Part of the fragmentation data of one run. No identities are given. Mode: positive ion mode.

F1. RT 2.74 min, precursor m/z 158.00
```
98.0502[4]
102.0304[4]
111.9282[4]
113.8708[2]
115.8804[3]
116.8622[100]
130.0835[3]
140.0197[15]
```

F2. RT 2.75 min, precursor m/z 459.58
```
313.1599[3]
338.1922[3]
343.2190[2]
357.3295[3]
369.9219[3]
373.0831[3]
379.1626[3]
380.3060[3]
381.2534[3]
387.2444[4]
395.2022[3]
396.1000[4]
397.1404[4]
398.1171[11]
399.1139[6]
400.2118[4]
405.1517[3]
406.1372[4]
413.1323[10]
414.0443[13]
415.1219[21]
416.2137[17]
417.0806[4]
421.7260[3]
423.1555[16]
424.0044[12]
425.1363[5]
427.0659[2]
428.8998[6]
430.0133[3]
431.1335[3]
441.1054[100]
442.0261[79]
443.1614[13]
449.6659[2]
450.2053[3]
```

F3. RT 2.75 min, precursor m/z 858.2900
```
441.0290[19]
466.3152[11]
476.6985[15]
506.8698[8]
513.0170[10]
546.0723[15]
566.2928[14]
567.1468[10]
578.4977[14]
640.2706[8]
660.4234[13]
687.2084[11]
688.6995[8]
703.9507[15]
709.1525[8]
710.7386[10]
718.4902[16]
725.2631[12]
741.3015[11]
754.6645[23]
755.4838[13]
762.8474[8]
770.6713[25]
778.2513[15]
810.4238[11]
811.7670[13]
814.1724[23]
818.2816[13]
821.8889[41]
822.8362[15]
830.9885[19]
833.9936[10]
839.3906[26]
840.1542[100]
841.4224[31]
849.3108[25]
```

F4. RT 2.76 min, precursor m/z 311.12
```
195.1613[2]
205.1068[3]
207.1544[2]
209.1064[3]
221.1768[3]
237.1012[2]
247.1462[3]
249.1858[6]
250.0917[3]
251.0794[9]
253.1052[2]
265.0975[16]
266.1001[4]
267.0566[14]
275.0660[8]
281.0724[2]
283.1155[6]
293.1362[100]
294.0284[18]
```

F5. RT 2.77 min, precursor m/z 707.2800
```
297.1445[4]
301.9624[4]
323.0057[3]
382.8978[3]
415.2843[4]
425.7961[6]
427.3357[3]
446.3006[4]
448.3406[3]
521.1277[10]
530.1085[9]
550.3239[7]
556.1044[5]
577.2025[4]
598.9445[5]
600.7625[3]
608.9619[5]
621.0494[4]
627.2835[9]
633.3135[5]
643.1059[4]
645.2173[21]
646.4139[7]
653.0507[8]
654.1053[3]
661.0428[17]
662.3179[7]
663.1679[24]
671.1025[34]
675.1202[3]
679.1769[3]
685.8062[4]
689.0512[100]
690.3088[26]
691.3022[3]
698.3098[5]
```

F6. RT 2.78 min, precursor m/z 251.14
```
133.1150[2]
148.1361[2]
150.9827[3]
162.9866[4]
166.1420[2]
174.0544[12]
176.9264[3]
178.1684[3]
179.0027[3]
186.9712[4]
189.0772[5]
189.9629[2]
191.1350[6]
192.0983[9]
193.1540[4]
205.1325[17]
206.1232[8]
207.1144[14]
208.1862[3]
209.0121[4]
215.1851[6]
219.1594[3]
220.0368[2]
221.0277[5]
221.9905[5]
223.0587[13]
232.2281[20]
233.1118[100]
234.0731[24]
235.1772[2]
```

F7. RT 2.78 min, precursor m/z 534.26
```
388.2892[2]
407.0725[2]
426.0351[3]
455.0620[2]
458.3179[3]
472.2606[4]
473.1850[3]
474.0359[2]
475.2010[2]
480.0809[4]
481.2301[4]
488.0947[4]
488.9980[3]
490.1148[16]
491.1379[6]
493.1269[3]
498.0758[14]
499.0705[12]
505.1060[2]
516.0573[100]
516.7042[16]
517.2052[30]
524.4959[4]
526.0249[4]
```

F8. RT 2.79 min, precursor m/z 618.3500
```
372.0505[3]
388.2640[3]
405.3001[3]
431.1113[3]
467.2204[4]
471.4525[4]
475.2158[4]
484.4050[3]
520.3844[3]
525.1877[4]
528.6173[5]
529.3749[3]
531.1638[3]
536.2568[3]
538.1671[10]
544.8893[3]
547.0940[5]
555.2057[5]
556.1547[9]
556.7168[3]
557.2247[3]
558.2603[3]
565.0591[11]
572.2415[7]
573.1395[8]
574.1772[18]
575.2358[10]
581.8112[6]
582.3646[6]
583.0977[15]
586.1906[6]
600.0142[100]
601.0888[53]
602.0114[12]
608.6465[5]
609.6276[7]
```

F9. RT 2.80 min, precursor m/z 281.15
```
193.9812[2]
195.1191[4]
204.0596[2]
205.1356[3]
206.0848[3]
207.1408[3]
219.0557[9]
219.9803[4]
221.0804[5]
222.1219[4]
235.0757[11]
236.0481[5]
237.0504[12]
238.0603[2]
245.0190[13]
249.0849[3]
251.0735[4]
253.0513[6]
262.2222[8]
263.0695[100]
264.0963[13]
271.8820[3]
```

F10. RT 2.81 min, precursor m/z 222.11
```
134.1562[2]
147.0165[5]
147.9352[5]
150.1752[2]
157.9923[2]
160.0850[5]
160.9655[2]
162.0114[9]
163.0999[6]
164.0286[7]
166.1683[3]
175.0914[3]
176.0448[26]
177.0270[6]
178.0487[17]
179.1024[2]
180.1052[8]
186.0962[5]
191.1926[2]
192.0151[3]
193.2020[3]
194.0941[14]
203.1868[9]
204.0890[100]
205.1039[17]
207.2255[10]
212.9809[3]
```

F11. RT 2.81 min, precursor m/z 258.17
```
156.0784[3]
158.0072[2]
166.0924[3]
167.9832[3]
173.1100[2]
179.1064[3]
180.1289[6]
184.0037[2]
196.1125[5]
197.0146[3]
198.0799[10]
199.0198[3]
199.9572[4]
204.1729[2]
211.1327[4]
212.0730[13]
213.0512[5]
214.0996[10]
215.0809[6]
216.0460[8]
221.9960[10]
223.0706[4]
225.9987[4]
227.1286[7]
228.7694[3]
230.0678[10]
231.0376[4]
237.0016[2]
239.1140[18]
240.0254[100]
241.0462[16]
241.9976[2]
249.2768[9]
```

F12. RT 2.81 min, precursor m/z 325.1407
```
212.0828[2]
237.1596[2]
251.1446[2]
261.0790[3]
263.0490[7]
265.1107[5]
266.0104[5]
268.0525[28]
269.1519[30]
271.0288[2]
279.0878[15]
280.0297[5]
281.1096[12]
282.1906[2]
289.2062[6]
290.0637[2]
293.0482[3]
295.1324[3]
297.0719[3]
307.0246[100]
308.0570[20]
```

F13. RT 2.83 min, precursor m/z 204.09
```
125.9971[50]
138.0522[7]
142.1155[4]
143.9643[6]
147.9432[2]
155.9957[3]
158.0247[8]
159.1338[2]
160.1063[4]
161.0105[5]
161.9449[12]
162.9614[4]
167.9807[31]
172.2026[3]
174.1314[5]
176.1647[16]
185.9745[100]
186.9503[8]
195.1571[9]
```

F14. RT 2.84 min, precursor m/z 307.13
```
177.2072[3]
177.9714[3]
196.0784[4]
203.0245[8]
204.0555[3]
207.0111[4]
218.0442[3]
219.1460[3]
221.0063[3]
228.1211[3]
229.1601[3]
233.1164[3]
234.0193[3]
235.1713[5]
242.2207[3]
243.0470[3]
244.1222[3]
245.0547[10]
246.0280[9]
247.0522[5]
248.0310[8]
260.0943[6]
261.0166[18]
262.0613[12]
263.0971[21]
264.0530[6]
270.2067[4]
271.0571[9]
275.1091[4]
277.1500[4]
278.2632[3]
279.1674[8]
288.1214[26]
289.0137[100]
290.1171[34]
297.8190[4]
```

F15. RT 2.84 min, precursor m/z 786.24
```
286.9637[6]
312.8893[7]
359.2859[4]
398.3076[5]
417.0608[12]
452.2469[5]
465.2624[5]
484.2683[5]
506.2292[8]
545.2391[5]
567.1688[7]
571.9396[9]
596.2351[16]
597.8906[10]
599.9023[5]
618.1134[6]
649.9680[12]
652.3939[10]
673.6324[7]
679.1573[5]
687.2241[9]
691.1507[10]
697.3530[13]
698.3694[5]
708.4722[6]
713.3015[9]
715.1353[6]
742.3963[12]
749.2515[6]
750.2179[31]
755.1241[10]
756.1967[6]
768.1038[100]
768.9946[14]
770.3853[6]
777.3138[5]
```

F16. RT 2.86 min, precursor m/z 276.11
```
128.0733[5]
143.8673[4]
147.0757[3]
162.0777[3]
173.0636[3]
188.1282[3]
188.9506[3]
189.8260[3]
191.1172[3]
195.7677[3]
200.0864[3]
200.9957[4]
202.0590[6]
204.1806[7]
206.1689[3]
211.9851[4]
214.1038[10]
216.1028[14]
217.1913[8]
218.1264[4]
228.0045[3]
230.0362[28]
231.1249[7]
232.0605[26]
233.0342[7]
234.0276[6]
240.0736[15]
241.0399[4]
244.1629[8]
245.1681[5]
248.0861[9]
257.2331[4]
258.0742[100]
259.2740[21]
267.1066[3]
276.1075[65]
```

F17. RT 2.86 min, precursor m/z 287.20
```
108.0779[2]
125.0176[7]
125.9923[20]
126.8867[2]
143.0189[7]
143.9912[6]
194.1953[3]
199.0987[3]
209.1102[2]
210.1341[3]
211.0345[2]
212.0299[6]
213.0300[7]
223.1116[4]
224.9686[7]
226.0737[9]
227.0321[8]
228.1719[4]
230.1831[2]
233.1134[2]
241.0637[11]
242.0818[5]
243.0759[16]
244.1965[3]
244.9649[2]
251.1595[17]
252.0686[3]
255.0999[4]
256.1729[2]
257.1909[2]
259.1086[7]
268.2975[3]
269.1411[100]
270.0738[19]
277.7079[5]
```

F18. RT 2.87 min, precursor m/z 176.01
```
88.8682[4]
98.0889[2]
109.0511[7]
115.0236[2]
119.1109[4]
119.8605[2]
127.0451[9]
129.9713[13]
131.1334[9]
132.0283[9]
133.0506[7]
133.8798[5]
139.9777[6]
144.0104[64]
144.8336[2]
147.0993[7]
147.8875[22]
148.9681[3]
153.1473[2]
156.9997[15]
157.9946[100]
158.9959[29]
166.9632[7]
```

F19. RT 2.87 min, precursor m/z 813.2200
```
382.1578[10]
403.1856[8]
412.1964[10]
436.0210[8]
445.2231[7]
453.1078[9]
487.9957[5]
491.4705[5]
511.4001[7]
581.2175[6]
592.1661[8]
606.3892[6]
608.8372[11]
647.3491[5]
651.0586[13]
662.8928[6]
680.2125[7]
681.4306[11]
690.2294[5]
715.1147[6]
737.0969[10]
741.2930[8]
749.4883[12]
752.0817[5]
759.3046[7]
759.8077[10]
767.1203[12]
768.2823[6]
768.9664[21]
776.4350[9]
777.2067[16]
781.9744[10]
791.3817[6]
794.9526[100]
795.5457[7]
796.3898[15]
```

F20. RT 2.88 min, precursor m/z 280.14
```
164.0495[100]
194.0275[2]
216.0869[2]
218.1083[4]
220.2547[6]
234.0788[7]
234.9786[4]
236.1083[7]
244.0201[3]
252.2020[3]
261.1481[2]
262.0648[41]
263.0717[7]
```

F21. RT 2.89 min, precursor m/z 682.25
```
298.9674[6]
324.1192[5]
349.2210[5]
433.3022[8]
438.0865[7]
468.3418[8]
491.0890[12]
493.3898[4]
506.5318[10]
509.2404[7]
531.2119[5]
556.2237[6]
557.3753[9]
574.3448[4]
578.0955[9]
597.1782[5]
608.1240[11]
620.1324[5]
628.0114[6]
628.7383[5]
632.3271[6]
633.1920[8]
638.1616[17]
645.0129[7]
645.5322[12]
646.1923[27]
647.0601[15]
651.5156[8]
652.4103[14]
663.2659[31]
664.0202[100]
665.1985[39]
669.6077[9]
670.4798[5]
672.0658[7]
673.1332[9]
```

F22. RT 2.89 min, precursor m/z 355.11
```
274.2105[2]
291.0977[4]
292.0856[3]
293.1143[8]
294.1096[3]
295.1925[4]
296.1577[2]
300.3096[2]
308.1887[4]
309.0970[9]
310.1452[4]
311.0918[12]
312.1144[2]
318.1498[2]
319.0253[8]
336.1701[19]
337.0457[100]
338.0985[21]
```

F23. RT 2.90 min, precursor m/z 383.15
```
293.1986[3]
295.0438[2]
319.0979[3]
321.1155[7]
322.0753[3]
323.1506[4]
324.2684[3]
337.0243[12]
338.0084[3]
339.1470[14]
340.0853[3]
341.2338[2]
347.0336[10]
348.0468[3]
351.2327[2]
353.2474[3]
355.2012[3]
365.0732[100]
366.1168[19]
```

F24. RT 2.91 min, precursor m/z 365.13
```
220.0892[2]
224.1566[2]
246.1649[2]
260.1581[4]
262.1194[3]
267.1484[2]
274.1136[3]
275.0942[2]
278.2346[3]
286.1999[3]
291.1157[3]
301.1547[4]
302.1237[3]
303.1370[8]
304.0859[6]
304.9800[9]
306.0702[7]
318.2322[5]
319.0839[11]
320.1569[15]
321.0668[16]
322.1315[4]
328.0271[2]
329.1503[11]
330.0245[6]
333.2250[2]
336.2561[3]
337.1012[4]
346.1698[30]
347.1535[100]
348.0450[38]
356.0286[4]
356.8005[2]
```

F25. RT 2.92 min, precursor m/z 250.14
```
148.1122[2]
156.0377[2]
162.9429[2]
164.0051[3]
174.1067[6]
176.0624[5]
178.0803[3]
188.0018[4]
189.0878[3]
190.0706[7]
191.0677[6]
192.0917[6]
201.1737[4]
204.0715[17]
205.0905[8]
206.0250[16]
207.0405[4]
207.9883[4]
214.0572[7]
219.0726[2]
222.0140[7]
231.1656[3]
232.0539[100]
233.0861[23]
240.9530[5]
```

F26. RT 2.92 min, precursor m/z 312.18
```
180.1153[3]
194.1347[3]
196.1481[2]
206.0114[2]
224.1083[3]
232.1903[3]
238.0586[9]
248.1415[7]
249.0829[2]
250.1401[10]
251.0607[3]
252.0838[28]
252.9903[2]
266.1079[14]
267.1163[5]
268.0885[9]
269.0628[3]
270.0175[2]
276.1484[19]
276.9614[5]
284.1310[7]
294.1134[100]
295.0152[21]
```

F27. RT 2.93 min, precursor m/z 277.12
```
174.0860[2]
175.1456[2]
185.9975[2]
189.1746[2]
190.1514[3]
191.0460[3]
192.1615[3]
193.1333[3]
203.2522[3]
204.1765[4]
205.2135[3]
213.0854[4]
214.1765[2]
215.1865[3]
216.1281[6]
217.1678[7]
218.2047[8]
219.0228[3]
231.0366[19]
232.1889[14]
233.0553[20]
234.0769[5]
235.1595[9]
241.1630[4]
242.1125[3]
246.1700[3]
247.0072[3]
248.2330[2]
249.0523[9]
258.1847[6]
259.0836[100]
260.1231[28]
262.1824[2]
```

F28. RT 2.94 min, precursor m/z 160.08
```
56.9576[2]
72.0339[4]
74.0306[25]
83.9864[4]
85.8751[7]
97.9492[14]
99.8556[17]
104.1214[2]
112.0525[5]
114.0824[20]
115.9546[8]
117.0253[10]
117.9008[9]
118.8819[5]
120.1427[3]
127.9354[29]
131.0514[8]
132.0412[19]
140.0278[3]
142.0102[100]
143.0724[20]
145.1310[6]
151.0545[2]
```

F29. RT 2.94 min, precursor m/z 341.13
```
253.1223[3]
267.0979[3]
276.9647[3]
279.0442[7]
280.0746[3]
281.1273[6]
282.1921[3]
295.1130[12]
296.1242[6]
297.0893[13]
305.0392[11]
309.1625[2]
311.0021[3]
313.0198[4]
322.2200[4]
323.0763[100]
324.0930[17]
```

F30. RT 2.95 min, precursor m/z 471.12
```
353.1772[2]
381.2519[2]
382.2350[3]
391.0040[2]
408.2592[4]
409.1506[3]
410.2922[4]
411.1181[4]
412.0770[3]
417.0314[4]
424.0185[10]
425.0685[8]
426.0672[9]
427.1107[16]
434.0936[7]
434.9576[17]
435.6903[2]
452.1554[33]
453.0918[100]
454.0962[27]
461.9163[7]
462.7854[3]
```

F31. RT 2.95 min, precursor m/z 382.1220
```
292.1298[3]
302.0650[3]
308.2204[3]
309.9989[3]
318.1882[5]
320.1574[8]
321.0793[4]
322.1135[8]
336.0677[18]
337.1448[5]
338.1735[13]
346.1156[12]
350.2241[4]
352.2497[3]
354.0201[6]
364.0886[100]
365.1130[26]
372.9882[3]
```

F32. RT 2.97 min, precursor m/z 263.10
```
120.1190[9]
131.9597[5]
146.9335[12]
147.9850[31]
157.9580[4]
165.0027[6]
172.0240[4]
174.0540[6]
175.9459[8]
177.0660[5]
184.9298[4]
189.9961[9]
190.9921[5]
191.9599[6]
198.9300[5]
200.1417[12]
201.0903[7]
202.1557[7]
203.0849[13]
204.0862[11]
206.2135[4]
216.1673[10]
216.9585[15]
218.0831[28]
219.0654[25]
220.0485[7]
221.0432[9]
226.1007[5]
227.0839[6]
231.0010[7]
234.0907[8]
235.0332[8]
244.1156[43]
245.0281[100]
246.1225[47]
246.9754[4]
```

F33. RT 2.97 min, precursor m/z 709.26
```
219.1552[5]
295.9063[4]
310.1284[4]
324.7627[8]
351.9515[8]
361.3599[7]
364.3124[4]
433.2387[6]
445.1814[3]
470.1511[12]
471.2922[8]
473.4668[4]
488.2604[12]
573.0563[4]
581.2767[6]
610.1548[4]
618.1746[5]
622.2513[5]
628.0211[3]
629.0463[21]
631.0502[4]
634.8966[7]
647.1312[6]
647.9105[5]
649.0642[12]
663.3713[5]
664.7371[11]
665.2414[34]
673.1449[25]
678.6746[4]
679.3260[5]
681.9702[6]
687.5497[6]
688.9935[4]
691.1146[100]
692.0867[19]
```

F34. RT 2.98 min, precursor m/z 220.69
```
135.9874[3]
136.9874[4]
137.8754[4]
144.0999[3]
148.1217[2]
149.1890[3]
159.0758[3]
160.0432[3]
160.9347[4]
162.1829[4]
162.9328[5]
163.9458[4]
174.0365[11]
174.9639[16]
176.0216[23]
176.9403[12]
177.9539[19]
179.0293[15]
184.2343[3]
185.1229[2]
188.0973[5]
190.1807[4]
191.1583[4]
192.0688[10]
193.1385[15]
197.2098[5]
202.0609[64]
203.0878[100]
204.0716[13]
205.1072[5]
212.1638[5]
```

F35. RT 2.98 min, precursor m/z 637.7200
```
301.1402[2]
309.0683[2]
413.2482[3]
461.3665[3]
461.9822[2]
463.2371[4]
489.2825[3]
519.1191[6]
522.0736[5]
522.8958[3]
541.2195[4]
557.0438[3]
558.0198[3]
561.1447[4]
564.7839[2]
566.1431[4]
575.1102[8]
578.0836[4]
584.3478[2]
585.2026[4]
586.9102[4]
591.0179[2]
591.9534[7]
593.1874[29]
594.1125[8]
601.0002[12]
601.5402[6]
602.2125[18]
602.8322[7]
605.5074[2]
606.8278[2]
608.0942[3]
619.1573[100]
620.1377[79]
621.1049[10]
628.3752[5]
```

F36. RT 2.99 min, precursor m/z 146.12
```
74.0340[2]
85.9663[30]
99.8871[12]
101.0913[3]
118.0128[6]
128.0098[100]
129.0771[20]
```

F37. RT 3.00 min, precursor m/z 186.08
```
82.0559[4]
97.9349[2]
99.9988[2]
109.0267[2]
114.0408[2]
123.9127[4]
125.9969[21]
126.8987[7]
128.1472[3]
130.0507[4]
138.0314[7]
139.9534[11]
141.0254[7]
142.0511[7]
143.9641[23]
150.0398[3]
153.9288[4]
156.0995[5]
158.0291[8]
159.0999[2]
167.9842[100]
169.0570[10]
176.8395[6]
```

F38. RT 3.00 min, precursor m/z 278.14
```
95.9071[2]
162.1081[2]
188.0905[2]
189.9873[3]
192.0736[3]
202.1475[2]
204.0988[4]
206.0828[4]
214.1327[4]
216.0440[8]
217.1230[3]
218.0826[7]
219.1927[4]
220.2123[4]
232.0380[16]
233.0399[5]
234.0321[16]
235.0192[4]
235.9892[3]
242.0019[6]
248.0043[2]
250.1635[9]
259.0821[5]
260.1246[100]
261.0352[15]
```

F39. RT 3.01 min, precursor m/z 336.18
```
206.2549[3]
214.1938[3]
220.1437[2]
220.9659[2]
222.0570[2]
228.0531[2]
232.1241[3]
244.0474[2]
246.0878[3]
248.1939[2]
250.0601[2]
263.1425[2]
263.9620[3]
272.0237[4]
274.0962[10]
275.0132[5]
276.0128[6]
277.1345[3]
278.0922[3]
282.0378[2]
290.1761[15]
291.0417[9]
292.1007[15]
293.1347[4]
294.0783[3]
300.2047[10]
301.0289[5]
304.1624[3]
304.8673[2]
308.1578[8]
318.0986[100]
319.0446[31]
326.8557[3]
```

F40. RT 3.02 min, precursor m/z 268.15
```
124.1441[3]
144.9483[2]
147.9972[4]
162.1602[3]
164.1647[4]
168.2029[4]
176.1359[3]
178.0934[2]
180.0502[3]
182.0724[4]
190.0312[3]
194.0633[10]
196.0318[3]
205.0419[2]
206.0976[5]
208.0648[41]
209.0968[5]
221.1787[3]
222.0720[19]
223.0621[5]
224.0723[15]
225.0336[3]
232.1111[10]
233.1211[3]
237.0921[3]
240.0661[5]
250.1265[100]
250.9999[15]
259.1442[3]
```

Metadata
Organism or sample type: Ircinia campana
Mass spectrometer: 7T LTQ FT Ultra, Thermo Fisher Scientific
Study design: Dissolved organic matter in reef seawater was profiled to test how sponge metabolism changes its composition. Seawater entering (inhalant) and exiting (exhalent) two Caribbean sponge species was compared with off reef seawater.
Sample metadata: method: reverse phase LC, positive ESI, FT-ICR; material: seawater dissolved organic matter extract; treatment: exhalent seawater; setting: near-shore hard bottom reef
Title: MetaboLights MTBLS281 - GNPS Sponge exhalent seawater contains a unique chemical profile of dissolved organic matter
Keywords: Coral reef sea water
